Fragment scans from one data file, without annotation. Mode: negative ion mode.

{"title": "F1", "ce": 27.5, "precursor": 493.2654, "msms": [[59.0125,100],[60.0159,2],[71.0126,5],[73.0281,1],[85.0282,3],[101.0230,3],[113.0238,1],[119.0489,1],[161.0453,1],[211.0764,1],[373.2231,1],[391.2341,4],[433.2430,5]]}

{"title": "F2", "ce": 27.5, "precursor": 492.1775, "msms": [[61.9870,100]]}

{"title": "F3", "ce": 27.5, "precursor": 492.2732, "msms": [[57.0330,1],[59.0124,7],[61.9869,12],[69.9370,3],[78.9577,32],[92.0488,1],[96.9684,2],[113.0960,2],[125.0958,1],[140.0110,2],[152.9951,5],[171.0056,5],[171.0184,1],[171.1017,2],[179.1438,1],[195.1382,16],[196.0370,1],[196.1400,1],[209.1175,2],[211.1329,1],[214.0481,3],[247.1326,1],[277.2170,15],[278.2219,1],[295.2276,100],[296.2309,6],[383.2237,1],[401.2359,2],[404.1206,1],[419.2451,1],[462.1921,1],[475.2727,3],[492.2738,40]]}

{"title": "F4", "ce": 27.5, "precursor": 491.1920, "msms": [[55.0173,3],[57.0330,3],[59.0125,76],[69.0330,3],[71.0125,45],[73.0281,46],[83.0126,13],[83.0489,31],[85.0282,9],[89.0228,3],[95.0122,3],[101.0232,25],[106.0407,5],[107.0493,15],[113.0232,15],[121.0280,3],[123.0803,4],[134.0358,4],[147.0799,6],[148.0518,3],[150.0304,4],[159.0802,9],[180.0409,4],[182.0204,4],[203.0708,8],[243.1363,4],[269.1156,4],[271.1684,3],[287.1287,100],[288.1295,6],[329.1394,33],[341.1390,3],[371.1491,3],[431.1688,15],[449.2159,4],[491.1888,77]]}

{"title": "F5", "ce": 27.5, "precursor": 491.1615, "msms": [[59.0125,8],[69.0332,1],[71.0124,9],[72.9918,1],[73.0282,4],[75.0074,6],[85.0281,3],[87.0077,2],[89.0231,21],[96.9588,2],[101.0232,2],[103.0394,1],[123.0439,1],[125.0230,3],[131.0339,6],[149.0445,100],[150.0481,2],[165.0182,1],[165.0395,1],[165.0540,2],[191.0537,1],[195.0655,2],[317.0859,1]]}

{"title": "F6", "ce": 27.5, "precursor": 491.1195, "msms": [[59.0125,27],[67.0176,10],[71.0125,5],[73.0282,2],[83.0125,1],[85.0284,2],[89.0232,2],[91.0541,7],[93.0334,1],[101.0231,3],[113.0231,2],[119.0491,1],[121.0283,2],[123.0440,5],[135.0441,100],[136.0476,3],[151.0390,2],[153.0547,48],[154.0584,1],[161.0235,2],[161.0441,1],[163.0391,24],[179.0342,1],[181.0498,29],[243.1606,1],[431.2293,2],[491.1187,7]]}

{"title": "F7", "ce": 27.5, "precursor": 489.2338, "msms": [[59.0125,100],[71.0126,7],[73.0282,4],[83.0126,1],[85.0282,4],[87.0075,7],[89.0233,2],[99.0077,1],[101.0232,9],[113.0233,4],[119.0338,2],[137.0964,3],[143.0350,1],[161.0448,2],[195.1400,1],[207.1373,1],[223.1325,1],[225.1493,11],[233.1543,1],[249.1494,1],[251.1656,1],[263.1685,1],[279.1616,1],[291.1597,2],[296.2354,1],[297.1719,3],[369.1917,19],[387.2018,11],[429.2128,9]]}

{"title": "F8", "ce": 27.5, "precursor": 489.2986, "msms": [[59.0124,7],[83.1192,5],[85.9999,5],[113.9947,43],[135.9671,5],[156.0055,16],[174.0161,41],[241.9405,4],[254.9212,5],[337.3102,13],[349.3087,6],[365.3042,7],[393.3008,100],[394.3049,6],[400.0791,5],[448.7762,5],[489.2947,6]]}

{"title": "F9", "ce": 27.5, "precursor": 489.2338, "msms": [[59.0125,100],[71.0125,3],[73.0281,1],[85.0281,1],[101.0232,2],[113.0232,2],[138.0674,1],[153.0911,6],[161.0445,1],[225.1490,16],[369.1913,5],[387.2029,3],[429.2125,8]]}

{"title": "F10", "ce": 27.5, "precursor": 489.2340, "msms": [[59.0125,100],[71.0126,2],[73.0283,1],[101.0233,2],[113.0236,1],[161.0452,1],[225.1491,10],[241.1455,1],[369.1929,2],[387.2034,2],[429.2126,3]]}

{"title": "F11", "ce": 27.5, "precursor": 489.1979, "msms": [[57.0332,4],[59.0125,61],[71.0125,5],[73.0281,4],[83.0126,2],[85.0281,2],[89.0230,2],[95.0126,2],[101.0232,5],[103.0025,3],[113.0232,5],[123.0804,1],[125.0232,2],[137.0961,2],[149.0962,2],[151.1119,1],[161.0447,2],[165.1276,1],[177.1275,1],[195.1383,23],[196.1419,1],[241.1440,100],[242.1471,4],[247.0464,1],[265.1442,18],[266.1479,1],[351.1442,2],[387.2012,1],[489.1912,4]]}

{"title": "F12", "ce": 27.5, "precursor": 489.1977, "msms": [[57.0332,3],[59.0125,69],[71.0125,6],[73.0281,4],[85.0283,7],[89.0230,3],[101.0232,6],[103.0388,14],[107.0124,2],[113.0229,2],[137.0963,3],[151.0023,2],[163.0028,3],[179.1069,2],[181.0865,3],[185.0598,2],[187.0390,3],[197.1175,12],[211.0389,3],[223.0970,2],[227.0343,31],[229.0499,9],[241.1074,9],[255.0295,62],[256.0342,6],[257.0457,4],[265.0927,9],[283.1185,4],[284.0324,68],[285.0400,100],[286.0434,6],[343.1393,3],[403.1604,3],[429.0818,2],[429.1716,3],[489.1967,46]]}

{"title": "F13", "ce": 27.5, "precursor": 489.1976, "msms": [[57.0331,7],[59.0125,100],[69.0332,14],[71.0125,34],[73.0282,14],[75.0075,4],[83.0126,5],[85.0281,16],[89.0231,9],[93.0332,5],[101.0234,17],[103.0389,7],[113.0230,11],[119.0486,5],[138.0672,6],[149.0235,8],[153.0912,14],[161.0442,8],[164.0468,6],[175.0026,7],[179.0342,6],[190.0265,23],[197.1542,8],[205.0504,21],[223.0604,7],[227.0346,16],[241.1438,54],[255.0293,24],[265.0919,10],[284.0319,18],[285.0394,8],[327.0851,5],[405.2128,6],[429.2116,5],[445.2063,7],[447.2234,21]]}

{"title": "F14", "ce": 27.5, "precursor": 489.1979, "msms": [[57.0331,5],[59.0125,64],[71.0125,4],[73.0282,4],[83.0124,2],[83.0490,1],[85.0282,2],[89.0234,1],[93.0334,1],[95.0127,2],[101.0231,4],[103.0026,3],[113.0233,4],[123.0804,1],[125.0233,1],[137.0961,2],[139.0026,1],[149.0963,3],[151.1120,1],[161.0447,2],[165.1273,2],[177.1274,2],[195.1383,26],[196.1412,1],[241.1441,100],[242.1473,4],[247.0452,2],[265.1441,20],[351.1439,3]]}

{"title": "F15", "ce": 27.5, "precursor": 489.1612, "msms": [[59.0125,35],[71.0125,16],[73.0281,7],[83.0124,4],[85.0281,10],[89.0230,12],[93.0332,2],[99.0075,2],[101.0232,11],[103.0387,10],[113.0231,7],[119.0128,4],[119.0336,4],[121.0283,4],[121.0494,5],[149.0232,18],[163.0387,3],[164.0468,22],[166.0259,5],[175.0027,28],[179.0703,4],[181.0495,5],[190.0263,79],[191.0310,5],[205.0499,100],[206.0544,5],[223.0606,52],[241.1430,4],[247.0819,3],[265.0701,6],[265.0949,11],[307.1034,11],[327.0881,4],[447.2219,3],[471.1493,8],[489.1610,98]]}

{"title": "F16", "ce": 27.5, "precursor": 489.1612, "msms": [[59.0125,35],[71.0125,16],[73.0281,7],[83.0124,4],[85.0281,10],[89.0230,12],[93.0332,2],[99.0075,2],[101.0232,11],[103.0387,10],[113.0231,7],[119.0128,4],[119.0336,4],[121.0283,4],[121.0494,5],[149.0232,18],[163.0387,3],[164.0468,22],[166.0259,5],[175.0027,28],[179.0703,4],[181.0495,5],[190.0263,79],[191.0310,5],[205.0499,100],[206.0544,5],[223.0606,52],[241.1430,4],[247.0819,3],[265.0701,6],[265.0949,11],[307.1034,11],[327.0881,4],[447.2219,3],[471.1493,8],[489.1610,98]]}

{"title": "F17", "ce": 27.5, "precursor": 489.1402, "msms": [[59.0125,87],[67.0177,3],[71.0125,13],[72.9918,15],[73.0282,6],[83.0126,6],[85.0281,15],[93.0333,6],[95.0128,3],[99.0074,4],[101.0232,7],[111.0076,74],[113.0232,7],[119.0491,9],[143.0338,9],[154.9976,12],[169.0647,5],[173.0082,23],[182.0727,5],[187.0241,4],[197.0964,37],[198.0997,3],[205.0345,33],[211.1119,5],[213.1273,15],[227.0350,3],[255.0298,4],[257.1181,6],[269.0464,3],[271.0610,3],[284.0329,5],[285.0399,4],[301.1079,100],[302.1120,8],[345.2996,7],[369.1340,4]]}

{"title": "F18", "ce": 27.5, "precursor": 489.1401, "msms": [[59.0125,80],[67.0174,4],[71.0125,2],[72.9918,12],[73.0281,3],[83.0127,2],[85.0282,4],[93.0332,5],[99.0076,1],[101.0235,1],[111.0076,66],[115.0392,1],[129.0184,2],[133.0288,1],[143.0340,12],[149.0598,13],[154.9976,9],[173.0083,22],[182.0725,12],[183.0807,1],[187.0241,7],[197.0964,100],[198.0993,5],[205.0346,29],[211.1124,16],[212.1178,1],[213.1272,3],[227.1068,8],[245.1184,7],[257.0923,2],[257.1182,22],[258.1216,1],[285.0406,1],[301.1079,61],[302.1115,4],[437.4610,1]]}

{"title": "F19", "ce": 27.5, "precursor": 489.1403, "msms": [[59.0125,53],[67.0175,3],[71.0127,1],[72.9917,10],[73.0282,4],[83.0125,3],[85.0283,4],[93.0333,3],[99.0077,2],[101.0231,2],[111.0077,56],[112.0109,1],[121.0287,1],[129.0182,1],[143.0344,7],[149.0597,6],[154.9977,7],[173.0083,17],[182.0730,7],[187.0241,5],[195.0820,2],[196.0872,1],[197.0965,56],[198.1001,3],[205.0347,26],[211.1120,6],[212.1188,1],[213.1275,2],[227.1071,3],[245.1180,3],[257.1177,4],[270.0414,1],[271.0490,1],[286.0721,3],[301.1079,100],[302.1115,8]]}

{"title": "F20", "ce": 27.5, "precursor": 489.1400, "msms": [[59.0125,60],[67.0176,3],[71.0125,2],[72.9918,10],[73.0281,4],[83.0126,3],[85.0282,4],[93.0332,3],[101.0231,2],[111.0076,68],[129.0182,2],[143.0341,9],[149.0596,7],[154.9976,10],[173.0082,20],[182.0728,10],[187.0242,6],[195.0811,2],[196.0886,1],[197.0964,68],[198.0997,4],[205.0346,33],[211.1124,10],[213.1279,2],[227.1074,5],[245.1180,4],[255.0150,4],[256.0248,12],[257.1184,7],[270.0403,16],[271.0190,2],[271.0482,28],[285.0642,5],[286.0719,52],[301.1079,100],[302.1121,4]]}

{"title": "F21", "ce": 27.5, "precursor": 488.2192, "msms": [[59.0125,2],[65.0382,1],[69.0333,2],[81.0333,7],[85.0283,1],[91.0176,1],[95.0127,1],[97.0283,2],[107.0128,1],[108.0205,22],[108.0441,1],[109.0283,55],[110.0314,2],[120.0443,19],[121.0283,3],[123.0076,1],[124.0393,3],[125.0232,4],[134.0238,1],[135.0078,6],[152.0341,3],[164.0344,1],[174.0909,1],[177.1019,1],[192.0650,1],[206.0814,2],[281.1292,10],[282.1308,1],[295.1450,3],[313.1186,2],[327.1348,2],[352.2028,4],[369.1345,1],[378.1808,1],[460.2276,1],[488.2188,100]]}

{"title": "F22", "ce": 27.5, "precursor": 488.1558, "msms": [[57.0331,4],[59.0125,100],[61.9869,4],[68.0128,3],[71.0125,30],[73.0281,6],[83.0125,11],[85.0282,15],[89.0230,5],[93.0692,3],[95.0123,4],[99.0074,6],[101.0233,17],[108.0205,4],[110.0235,4],[111.0076,4],[112.0153,3],[113.0232,12],[121.0281,3],[125.0226,3],[126.9520,3],[161.0439,5],[227.0335,4],[227.0704,3],[239.0711,5],[271.0609,7],[284.0322,9],[285.0391,5],[339.1285,3],[344.2892,3],[369.1318,5],[428.1329,3],[429.2482,10],[447.2602,21],[457.2044,3],[465.1145,3]]}

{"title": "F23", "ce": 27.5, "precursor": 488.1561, "msms": [[57.0332,2],[59.0125,100],[60.0158,2],[61.9869,1],[68.0128,5],[71.0125,12],[73.0281,4],[83.0124,2],[85.0283,5],[87.0077,1],[93.0334,4],[95.0125,1],[97.0277,1],[99.0077,1],[101.0230,6],[110.0234,4],[113.0232,6],[119.0346,1],[119.0487,2],[147.0814,1],[157.1246,1],[161.0442,4],[203.0543,5],[223.0630,3],[227.0708,8],[230.0668,7],[239.0708,7],[250.0864,3],[255.0290,1],[281.0812,2],[284.0308,2],[285.0404,2],[369.1339,1],[428.2082,3],[446.2186,6],[447.2628,1]]}

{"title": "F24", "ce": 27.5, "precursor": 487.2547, "msms": [[59.0125,100],[67.0175,2],[71.0128,16],[73.0282,5],[83.0122,4],[85.0283,7],[89.0230,3],[101.0233,10],[107.0490,3],[109.0647,9],[113.0232,6],[187.9451,2],[195.1383,4],[197.9075,2],[265.0375,4],[275.2020,6],[362.8256,3],[385.2770,4],[401.2556,7]]}

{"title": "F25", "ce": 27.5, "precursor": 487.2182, "msms": [[59.0125,100],[71.0124,2],[73.0283,1],[101.0234,1],[385.1881,1]]}

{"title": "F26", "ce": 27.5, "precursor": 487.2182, "msms": [[59.0125,100],[71.0126,3],[73.0281,4],[101.0231,3],[113.0233,1],[205.1225,3]]}

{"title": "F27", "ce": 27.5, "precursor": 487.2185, "msms": [[55.0174,5],[57.0332,13],[59.0125,69],[69.0332,4],[71.0125,84],[71.0487,5],[72.9917,3],[73.0281,25],[83.0125,17],[85.0282,56],[87.0074,5],[89.0232,12],[95.0126,13],[99.0075,11],[101.0232,43],[111.0802,4],[113.0233,59],[115.0389,22],[119.0338,3],[125.0230,4],[143.0336,6],[143.1069,4],[159.0286,4],[161.0445,20],[165.1274,43],[183.1382,100],[184.1417,4],[209.1173,6],[227.1283,18],[233.1027,8],[277.0927,23],[293.1395,5],[343.2847,10],[367.1170,5],[443.2289,24],[487.2168,85]]}

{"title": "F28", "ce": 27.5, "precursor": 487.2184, "msms": [[57.0332,2],[59.0125,100],[71.0125,11],[73.0281,21],[83.0126,6],[85.0284,2],[89.0233,2],[95.0128,1],[101.0231,16],[113.0233,6],[119.0341,1],[131.0340,1],[137.0963,1],[143.0341,1],[149.0445,3],[149.0962,1],[161.0445,5],[195.1383,7],[221.0669,2],[223.1334,7],[235.1330,2],[237.1495,2],[239.1285,9],[247.1338,2],[263.1274,2],[265.1443,4]]}

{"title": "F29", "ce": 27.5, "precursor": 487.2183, "msms": [[57.0332,1],[59.0125,100],[60.0158,1],[71.0125,10],[73.0281,15],[83.0126,5],[85.0284,1],[89.0231,4],[101.0231,17],[113.0233,7],[119.0341,2],[125.0232,1],[131.0341,2],[143.0342,2],[149.0238,1],[149.0445,4],[160.0394,8],[161.0438,10],[177.0550,1],[195.1381,2],[205.0503,1],[221.0662,3],[239.1285,4],[281.0880,2]]}

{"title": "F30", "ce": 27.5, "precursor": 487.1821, "msms": [[57.0331,2],[59.0125,24],[71.0125,5],[73.0282,1],[85.0282,11],[89.0232,1],[93.0333,25],[95.0125,1],[101.0232,3],[103.0389,18],[107.0490,1],[113.0233,2],[135.0441,1],[136.0155,6],[137.0234,28],[149.0236,4],[164.0467,2],[175.0025,4],[179.0342,23],[190.0264,13],[205.0501,15],[205.1223,1],[209.0453,1],[223.0607,4],[223.1337,2],[239.0567,4],[239.0922,17],[239.1277,1],[240.0946,1],[241.1447,2],[253.1073,1],[265.0931,2],[296.0689,1],[367.0808,1],[385.1132,4],[487.1819,100]]}

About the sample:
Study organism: Citrus trifoliata
MS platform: Q Exactive
Study: Reference metabolome of Citrus trifoliata, several tissues, redundant spectra removed
